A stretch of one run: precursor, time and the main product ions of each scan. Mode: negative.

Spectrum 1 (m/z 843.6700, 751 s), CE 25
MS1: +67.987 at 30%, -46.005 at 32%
78.958: 0.08; 168.043: 0.18; 279.234: 0.07; 280.237: 0.05; 307.266: 0.10; 308.268: 0.08; 309.281: 0.05; 335.297: 0.25; 336.300: 0.14; 783.638: 1.00; 784.624: 0.05

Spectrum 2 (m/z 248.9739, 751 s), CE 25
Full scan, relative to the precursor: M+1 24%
112.985: 0.09; 205.049: 0.01; 248.974: 1.00

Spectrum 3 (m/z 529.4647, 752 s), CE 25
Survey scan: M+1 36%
76.374: 0.02; 80.685: 0.02; 255.398: 0.02; 287.006: 0.02; 529.464: 1.00

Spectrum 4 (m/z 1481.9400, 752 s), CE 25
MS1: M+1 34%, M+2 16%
87.008: 0.71; 281.250: 0.58; 282.254: 0.30; 290.089: 1.00; 291.092: 0.24; 309.282: 0.79; 310.286: 0.43; 406.061: 0.12; 440.683: 0.13; 729.566: 0.29; 820.839: 0.14

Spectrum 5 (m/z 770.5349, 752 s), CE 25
140.011: 0.04; 255.234: 0.45; 281.250: 0.16; 283.265: 0.30; 307.265: 1.00; 309.282: 0.05; 480.311: 0.05; 702.548: 0.12

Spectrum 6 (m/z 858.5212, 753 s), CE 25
78.958: 0.06; 168.043: 0.19; 223.965: 0.03; 281.250: 0.25; 307.266: 0.03; 309.281: 0.14; 411.209: 0.03; 439.239: 0.03; 520.238: 0.07; 548.269: 0.09; 797.667: 0.04; 798.661: 1.00; 858.521: 0.41

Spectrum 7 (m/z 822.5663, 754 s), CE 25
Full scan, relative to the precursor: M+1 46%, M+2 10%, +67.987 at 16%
281.249: 0.27; 282.255: 0.03; 283.265: 0.07; 305.250: 0.16; 309.281: 1.00; 333.281: 0.09; 359.297: 0.18; 444.292: 0.03; 462.302: 0.08; 754.579: 0.35

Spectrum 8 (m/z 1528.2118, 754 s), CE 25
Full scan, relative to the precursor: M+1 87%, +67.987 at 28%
255.234: 0.04; 281.250: 1.00; 282.252: 0.04; 309.281: 0.46; 464.318: 0.06; 728.563: 0.51; 729.569: 0.04; 754.585: 0.04

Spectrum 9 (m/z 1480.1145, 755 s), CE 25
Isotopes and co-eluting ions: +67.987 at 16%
281.250: 1.00; 290.089: 0.04; 309.281: 0.26; 446.305: 0.04; 464.318: 0.07; 728.564: 0.32

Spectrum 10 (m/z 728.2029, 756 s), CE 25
281.250: 1.00; 309.281: 0.15; 464.316: 0.08

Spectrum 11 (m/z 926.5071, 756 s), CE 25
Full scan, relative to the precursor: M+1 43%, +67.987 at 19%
112.985: 0.95; 174.956: 0.28; 223.965: 0.06; 281.250: 0.17; 487.457: 0.06; 548.270: 0.15; 798.658: 0.09; 858.521: 1.00

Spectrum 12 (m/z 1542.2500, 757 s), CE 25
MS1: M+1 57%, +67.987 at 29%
281.250: 1.00; 282.253: 0.24; 309.281: 0.10; 464.315: 0.06; 728.563: 0.33; 729.566: 0.27

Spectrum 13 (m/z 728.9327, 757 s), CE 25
281.250: 1.00; 282.253: 0.11; 309.281: 0.09; 464.317: 0.06

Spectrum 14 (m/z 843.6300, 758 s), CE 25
78.958: 0.06; 168.043: 0.19; 279.233: 0.07; 280.237: 0.04; 281.249: 0.06; 307.265: 0.41; 308.269: 0.30; 309.283: 0.03; 335.296: 0.21; 336.298: 0.09; 405.451: 0.03; 492.348: 0.03; 533.292: 0.04; 782.603: 0.04; 783.636: 1.00; 784.618: 0.04

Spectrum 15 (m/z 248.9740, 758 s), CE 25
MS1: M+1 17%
112.985: 0.01; 114.968: 0.01; 226.846: 0.01; 248.974: 1.00

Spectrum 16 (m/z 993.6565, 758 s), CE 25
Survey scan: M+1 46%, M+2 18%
112.985: 1.00; 180.973: 0.13; 217.056: 0.04; 446.337: 0.05; 763.380: 0.05; 797.657: 0.13; 829.172: 0.05

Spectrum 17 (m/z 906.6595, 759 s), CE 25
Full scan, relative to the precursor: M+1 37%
158.837: 0.17; 222.257: 0.19; 283.243: 0.42; 327.233: 1.00; 846.636: 0.72

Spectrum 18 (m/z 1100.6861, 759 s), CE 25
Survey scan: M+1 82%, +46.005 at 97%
128.959: 0.78; 301.946: 1.00; 683.976: 0.52; 745.804: 0.54; 1008.664: 1.00

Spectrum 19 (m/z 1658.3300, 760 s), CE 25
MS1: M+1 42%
78.959: 0.08; 103.334: 0.07; 105.650: 0.07; 108.154: 0.08; 123.888: 0.08; 136.082: 0.08; 138.980: 0.08; 144.163: 0.08; 168.043: 0.20; 237.587: 0.08; 335.295: 0.08; 671.025: 0.08; 768.128: 0.08; 785.648: 0.11; 797.656: 1.00; 798.662: 0.93; 1216.823: 0.09

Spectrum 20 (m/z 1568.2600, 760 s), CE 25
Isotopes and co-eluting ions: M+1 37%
78.727: 0.08; 162.497: 0.09; 184.315: 0.09; 213.513: 0.31; 281.249: 0.52; 282.253: 0.10; 309.281: 1.00; 310.285: 0.27; 335.298: 0.36; 696.771: 0.10; 754.583: 0.63; 754.715: 0.12; 755.579: 0.46; 883.219: 0.10; 892.508: 0.10; 899.784: 0.11

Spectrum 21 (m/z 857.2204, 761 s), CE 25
78.958: 0.05; 168.043: 0.19; 797.658: 1.00

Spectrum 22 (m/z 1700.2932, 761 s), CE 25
78.958: 0.08; 96.103: 0.03; 168.043: 0.05; 281.250: 1.00; 309.281: 0.08; 335.302: 0.04; 461.835: 0.04; 464.318: 0.08; 728.564: 0.48; 797.656: 0.41; 798.662: 0.39; 859.420: 0.03; 1274.334: 0.04

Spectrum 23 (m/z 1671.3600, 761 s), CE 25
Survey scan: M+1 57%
78.958: 0.12; 168.043: 0.15; 797.657: 1.00; 798.661: 0.97

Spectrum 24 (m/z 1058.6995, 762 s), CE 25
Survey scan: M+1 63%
112.985: 1.00; 137.181: 0.11; 156.986: 0.11; 536.703: 0.12; 539.663: 0.12; 556.182: 0.13; 565.609: 0.11; 643.859: 0.12; 672.503: 0.13

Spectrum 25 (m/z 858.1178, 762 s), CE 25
78.958: 0.15; 168.043: 0.40; 797.657: 1.00; 798.660: 0.58

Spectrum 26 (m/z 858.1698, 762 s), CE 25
78.958: 0.20; 168.043: 0.42; 797.657: 0.73; 798.661: 1.00

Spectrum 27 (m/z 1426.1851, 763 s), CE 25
83.063: 0.15; 172.966: 0.16; 254.948: 0.17; 400.902: 0.18; 676.415: 0.18; 797.664: 1.00; 903.143: 0.19; 1160.740: 0.20

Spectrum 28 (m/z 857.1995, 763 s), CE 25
78.958: 0.05; 168.043: 0.21; 797.657: 1.00

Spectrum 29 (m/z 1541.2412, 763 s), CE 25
281.249: 1.00; 309.281: 0.20; 335.297: 0.12; 464.318: 0.08; 728.564: 0.50; 754.576: 0.05

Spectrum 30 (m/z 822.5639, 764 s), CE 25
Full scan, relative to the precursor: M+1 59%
76.099: 0.06; 78.945: 0.05; 281.248: 0.07; 305.248: 0.08; 309.281: 0.07; 335.297: 1.00; 382.687: 0.07; 436.286: 0.10; 754.575: 0.35; 772.645: 0.27

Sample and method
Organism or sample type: Homo sapiens
Instrument: ABI Sciex 6600 TripleTOF
Strain: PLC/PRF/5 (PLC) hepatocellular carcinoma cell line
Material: Cultured cells
Genotype: circLARP2 knockout
Sample: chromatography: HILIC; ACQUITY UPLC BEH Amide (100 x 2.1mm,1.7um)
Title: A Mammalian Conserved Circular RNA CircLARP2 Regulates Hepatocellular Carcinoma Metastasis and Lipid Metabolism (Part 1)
